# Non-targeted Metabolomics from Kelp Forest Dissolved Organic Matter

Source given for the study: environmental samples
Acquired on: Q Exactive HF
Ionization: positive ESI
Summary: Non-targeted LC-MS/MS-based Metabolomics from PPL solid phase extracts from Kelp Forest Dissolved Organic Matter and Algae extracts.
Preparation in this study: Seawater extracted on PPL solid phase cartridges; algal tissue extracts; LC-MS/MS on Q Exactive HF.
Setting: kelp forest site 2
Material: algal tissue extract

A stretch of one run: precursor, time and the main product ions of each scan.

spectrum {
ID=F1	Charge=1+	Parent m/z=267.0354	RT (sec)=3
No.,mz,intensity (%)
1,267.0353,21
2,265.0200,22
3,252.9834,28
4,251.0038,8
5,250.9692,3
6,248.9893,3
7,247.0134,6
8,240.9469,3
9,229.0015,34
10,227.0223,11
11,225.0435,6
12,211.0269,6
13,210.9910,3
14,192.9829,2
15,114.0737,4
16,91.0579,87
17,75.0267,3
18,73.0474,100
19,61.0112,2
20,59.0319,2
}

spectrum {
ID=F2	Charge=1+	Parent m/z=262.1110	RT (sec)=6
No.,mz,intensity (%)
1,239.0950,100
2,221.0848,11
3,91.0578,55
4,73.0474,44
}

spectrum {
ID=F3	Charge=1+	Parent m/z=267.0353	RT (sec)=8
No.,mz,intensity (%)
1,267.0350,20
2,265.0195,20
3,252.9832,24
4,251.0049,7
5,250.9695,3
6,248.9875,5
7,247.0129,4
8,240.9464,3
9,229.0014,33
10,227.0219,9
11,225.0422,6
12,211.0266,5
13,114.0733,3
14,91.0578,82
15,75.0267,2
16,73.0474,100
}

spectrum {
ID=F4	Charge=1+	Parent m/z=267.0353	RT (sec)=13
No.,mz,intensity (%)
1,267.0352,22
2,265.0192,22
3,252.9833,27
4,251.0044,7
5,250.9691,3
6,248.9880,4
7,247.0123,5
8,240.9476,4
9,229.0014,40
10,227.0220,12
11,225.0425,6
12,223.0269,3
13,211.0266,7
14,210.9913,2
15,192.9834,2
16,114.0741,3
17,91.0578,92
18,75.0273,3
19,73.0474,100
}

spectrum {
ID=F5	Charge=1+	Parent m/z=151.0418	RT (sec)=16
No.,mz,intensity (%)
1,151.0409,100
2,135.0118,22
3,123.0806,69
4,123.0435,27
5,109.0650,47
6,105.0699,34
7,100.9358,55
8,95.0858,58
9,95.0493,40
10,93.0549,21
11,81.0705,43
12,75.0441,21
13,75.0265,28
14,73.0475,26
15,67.0548,36
}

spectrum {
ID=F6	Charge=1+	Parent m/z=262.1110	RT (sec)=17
No.,mz,intensity (%)
1,239.0951,100
2,224.1954,5
3,221.0841,12
4,184.9524,3
5,113.1331,4
6,91.0578,63
7,74.0064,3
8,73.0474,53
}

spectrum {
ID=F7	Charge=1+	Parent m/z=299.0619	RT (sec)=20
No.,mz,intensity (%)
1,299.0616,100
2,283.0306,17
3,281.0533,8
4,104.0542,6
}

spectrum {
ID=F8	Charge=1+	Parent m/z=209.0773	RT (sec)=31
No.,mz,intensity (%)
1,209.0777,6
2,204.0717,23
3,186.0612,100
4,176.0769,33
5,168.0506,6
6,162.9938,9
7,158.0663,51
8,140.0557,7
}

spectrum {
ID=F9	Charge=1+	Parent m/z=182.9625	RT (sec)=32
No.,mz,intensity (%)
1,178.0746,2
2,172.9780,11
3,162.9938,100
4,160.0818,3
5,160.0646,3
6,160.0471,3
7,154.9676,2
8,153.0095,36
9,144.9833,14
10,134.9990,58
11,126.9729,4
12,116.9886,20
13,105.0038,2
14,104.0195,2
15,98.9782,9
16,86.9933,3
}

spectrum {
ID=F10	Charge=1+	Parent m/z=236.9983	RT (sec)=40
No.,mz,intensity (%)
1,236.9985,16
2,221.8404,3
3,199.0404,2
4,177.0916,3
5,174.9970,3
6,163.1119,3
7,156.9872,3
8,149.0593,3
9,147.0027,9
10,132.9874,100
11,131.0081,6
12,121.1013,2
13,107.0858,3
14,103.0134,28
15,94.0656,10
16,93.0703,3
17,82.9454,5
18,80.9485,8
19,76.9893,2
20,69.0601,2
21,62.9824,21
}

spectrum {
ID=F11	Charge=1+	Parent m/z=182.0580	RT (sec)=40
No.,mz,intensity (%)
1,182.0580,100
2,164.1770,2
3,159.0133,42
4,156.9983,2
5,144.9977,5
6,140.0709,2
7,136.0755,7
8,136.0013,3
9,130.9818,11
10,123.0441,3
11,120.0787,8
12,117.9907,3
13,116.9665,6
14,110.0580,83
15,98.0967,5
16,95.0108,15
17,90.9631,2
18,80.9454,2
}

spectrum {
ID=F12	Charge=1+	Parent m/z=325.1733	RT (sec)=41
No.,mz,intensity (%)
1,325.1740,2
2,182.0791,31
3,182.0582,26
4,166.0840,100
5,110.0576,2
6,80.9485,2
}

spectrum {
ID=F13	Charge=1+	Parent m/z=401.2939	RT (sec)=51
No.,mz,intensity (%)
1,249.8461,4
2,222.7885,10
3,213.0368,6
4,212.0292,27
5,183.1626,10
6,147.1858,4
7,115.8950,4
8,74.0970,100
}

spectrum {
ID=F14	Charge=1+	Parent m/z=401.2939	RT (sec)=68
No.,mz,intensity (%)
1,258.1042,4
2,234.9619,4
3,183.1625,11
4,74.0970,100
}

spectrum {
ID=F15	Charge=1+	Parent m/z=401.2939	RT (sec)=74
No.,mz,intensity (%)
1,303.3144,3
2,218.0617,11
3,183.1630,13
4,147.1842,3
5,118.0585,2
6,88.0980,2
7,74.0970,100
8,50.9956,2
}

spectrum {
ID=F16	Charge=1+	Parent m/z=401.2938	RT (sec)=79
No.,mz,intensity (%)
1,227.0467,4
2,218.1901,16
3,183.1624,12
4,174.1215,4
5,147.1857,4
6,79.0466,3
7,74.0970,100
8,58.9375,3
}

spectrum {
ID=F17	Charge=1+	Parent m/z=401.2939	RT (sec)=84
No.,mz,intensity (%)
1,303.3371,5
2,302.9869,3
3,236.0083,3
4,218.2323,13
5,183.1622,11
6,119.0671,3
7,74.0970,100
8,71.9821,3
}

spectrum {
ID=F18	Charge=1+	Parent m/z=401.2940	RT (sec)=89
No.,mz,intensity (%)
1,378.8770,3
2,303.3507,3
3,303.3147,4
4,218.2210,16
5,200.0605,3
6,183.1626,11
7,147.1864,3
8,74.0971,100
9,53.0321,3
}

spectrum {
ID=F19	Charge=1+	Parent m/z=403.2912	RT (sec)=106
No.,mz,intensity (%)
1,303.3192,9
2,218.2080,20
3,192.2469,5
4,183.1626,12
5,147.1864,7
6,113.8582,6
7,98.8657,5
8,74.0970,100
}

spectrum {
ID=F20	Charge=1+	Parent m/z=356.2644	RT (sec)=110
No.,mz,intensity (%)
1,219.1856,18
2,135.6889,5
3,83.2669,4
4,74.0971,100
5,57.0707,11
}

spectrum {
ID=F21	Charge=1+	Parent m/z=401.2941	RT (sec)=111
No.,mz,intensity (%)
1,303.3402,5
2,253.7833,4
3,239.8337,4
4,218.2153,15
5,183.1620,11
6,154.9118,4
7,143.0563,4
8,74.0971,100
9,60.0296,5
}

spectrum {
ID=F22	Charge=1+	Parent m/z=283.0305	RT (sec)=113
No.,mz,intensity (%)
1,268.9784,100
2,267.0002,17
3,187.2144,7
4,152.0317,9
5,139.0718,7
6,133.0855,15
7,116.9751,7
8,89.0603,64
9,55.0080,6
}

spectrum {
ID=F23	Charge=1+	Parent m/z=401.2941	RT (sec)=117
No.,mz,intensity (%)
1,303.3445,6
2,218.2244,22
3,183.1626,12
4,181.8348,5
5,75.9947,5
6,74.0970,100
7,54.9011,6
8,50.9228,6
}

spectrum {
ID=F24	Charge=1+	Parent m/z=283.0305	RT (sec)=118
No.,mz,intensity (%)
1,268.9788,100
2,266.9999,14
3,228.2351,8
4,203.1458,6
5,104.0983,7
6,89.0602,41
7,51.9510,7
8,50.0322,7
}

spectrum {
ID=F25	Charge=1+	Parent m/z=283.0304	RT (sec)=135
No.,mz,intensity (%)
1,268.9788,100
2,267.0004,18
3,133.0871,12
4,89.0602,57
5,76.0259,9
}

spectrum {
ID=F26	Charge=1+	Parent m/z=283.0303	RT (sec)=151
No.,mz,intensity (%)
1,268.9781,100
2,268.7202,11
3,266.9974,15
4,252.7617,10
5,101.1263,11
6,89.0600,41
7,83.9123,9
}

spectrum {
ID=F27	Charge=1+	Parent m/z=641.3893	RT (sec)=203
No.,mz,intensity (%)
1,488.3422,12
2,418.2090,5
3,221.8809,6
4,217.9188,28
5,198.1811,6
6,122.9577,7
7,74.0971,100
}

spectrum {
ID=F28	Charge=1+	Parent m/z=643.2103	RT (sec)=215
No.,mz,intensity (%)
1,490.1653,17
2,446.1740,18
3,384.1237,3
4,340.1330,7
5,339.1250,10
6,303.3307,3
7,216.9050,9
8,186.1061,9
9,185.0982,100
10,155.0343,4
11,126.0249,4
12,60.0814,3
}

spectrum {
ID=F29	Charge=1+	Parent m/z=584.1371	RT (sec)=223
No.,mz,intensity (%)
1,445.1060,4
2,401.1142,4
3,354.1505,3
4,303.3344,4
5,295.0756,10
6,216.9208,13
7,216.8952,3
8,200.1216,82
9,185.0378,3
10,155.0340,100
11,141.0480,43
12,127.0395,5
13,107.0495,3
14,99.0444,3
15,60.0815,6
}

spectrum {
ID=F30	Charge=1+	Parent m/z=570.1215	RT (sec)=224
No.,mz,intensity (%)
1,446.1773,7
2,403.9406,3
3,380.9106,3
4,340.1350,8
5,339.1249,8
6,310.2907,3
7,291.8320,4
8,280.1128,5
9,245.1962,4
10,186.1064,16
11,185.0983,100
12,154.9148,4
13,126.0249,7
14,60.0815,4
}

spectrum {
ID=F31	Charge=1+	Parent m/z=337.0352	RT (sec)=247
No.,mz,intensity (%)
1,308.3396,3
2,303.3155,6
3,166.8429,3
4,151.0367,50
5,129.0313,100
}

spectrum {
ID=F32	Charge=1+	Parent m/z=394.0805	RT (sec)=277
No.,mz,intensity (%)
1,303.3352,7
2,187.0064,16
3,139.9161,4
4,107.0496,100
}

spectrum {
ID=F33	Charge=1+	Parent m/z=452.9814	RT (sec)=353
No.,mz,intensity (%)
1,343.0132,10
2,331.9988,16
3,327.9904,3
4,319.9979,45
5,304.9738,37
6,303.3259,4
7,302.9948,7
8,302.0261,5
9,301.9873,100
10,290.9945,6
11,288.0082,9
12,286.9646,23
13,276.9786,16
14,272.9851,15
15,260.9875,3
16,259.9613,4
17,258.9693,16
18,243.9671,5
19,232.9898,4
20,231.9671,3
21,218.2396,8
22,218.2151,6
23,213.9932,6
24,211.9767,9
25,211.0047,10
26,196.9902,18
27,196.9555,3
28,193.9661,15
29,192.9943,7
30,191.9871,3
31,180.9953,5
32,179.9876,4
33,178.9791,46
34,176.9994,4
35,162.9835,6
36,55.9350,8
}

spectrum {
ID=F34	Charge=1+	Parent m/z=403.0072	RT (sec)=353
No.,mz,intensity (%)
1,359.8882,2
2,303.3339,3
3,293.0381,4
4,217.0085,100
5,201.9838,11
6,186.9982,14
7,171.9743,13
8,170.9669,3
9,129.0310,6
10,125.9361,10
11,107.0496,3
}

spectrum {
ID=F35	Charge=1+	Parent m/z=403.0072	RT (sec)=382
No.,mz,intensity (%)
1,316.1620,3
2,303.3459,3
3,303.3145,4
4,290.7354,4
5,217.0081,23
6,201.9840,4
7,172.0109,4
8,169.0241,17
9,157.9962,4
10,156.9867,5
11,142.9388,100
12,136.0062,3
13,107.0496,5
14,74.0968,7
}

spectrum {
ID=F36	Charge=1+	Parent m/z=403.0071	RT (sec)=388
No.,mz,intensity (%)
1,401.3618,3
2,322.8844,3
3,303.3304,5
4,294.2669,3
5,279.0590,6
6,264.0353,7
7,232.0536,3
8,217.0084,29
9,182.7986,3
10,173.0180,3
11,172.0103,5
12,171.9742,4
13,169.0232,19
14,157.9952,5
15,156.9872,5
16,142.9386,100
17,125.9356,8
18,107.0495,3
19,101.9732,2
20,74.0971,3
}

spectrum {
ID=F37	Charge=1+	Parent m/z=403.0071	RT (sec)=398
No.,mz,intensity (%)
1,284.7499,6
2,221.9921,12
3,217.0082,28
4,216.1708,6
5,190.1938,7
6,172.0107,11
7,169.0239,20
8,142.9386,100
9,74.0971,7
10,71.0708,5
}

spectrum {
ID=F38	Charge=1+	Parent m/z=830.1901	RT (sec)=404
No.,mz,intensity (%)
1,706.2432,7
2,600.2110,4
3,493.1508,15
4,480.0909,4
5,445.1654,15
6,402.1473,9
7,339.1251,25
8,338.1147,9
9,316.0988,4
10,303.3349,8
11,296.1081,6
12,269.8886,4
13,266.1299,6
14,217.0977,22
15,211.1149,5
16,210.1062,100
17,155.0342,23
18,151.0325,13
19,138.0551,4
20,120.0371,4
21,72.0864,4
}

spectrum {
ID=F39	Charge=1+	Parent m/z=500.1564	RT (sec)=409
No.,mz,intensity (%)
1,460.4464,4
2,393.1131,4
3,241.0682,100
4,209.0417,38
5,129.0314,43
6,74.0971,29
7,62.0209,4
}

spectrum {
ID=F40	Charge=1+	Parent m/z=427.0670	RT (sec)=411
No.,mz,intensity (%)
1,303.3224,4
2,241.0681,100
3,218.2107,7
4,218.1851,9
5,209.0421,95
6,129.0313,84
}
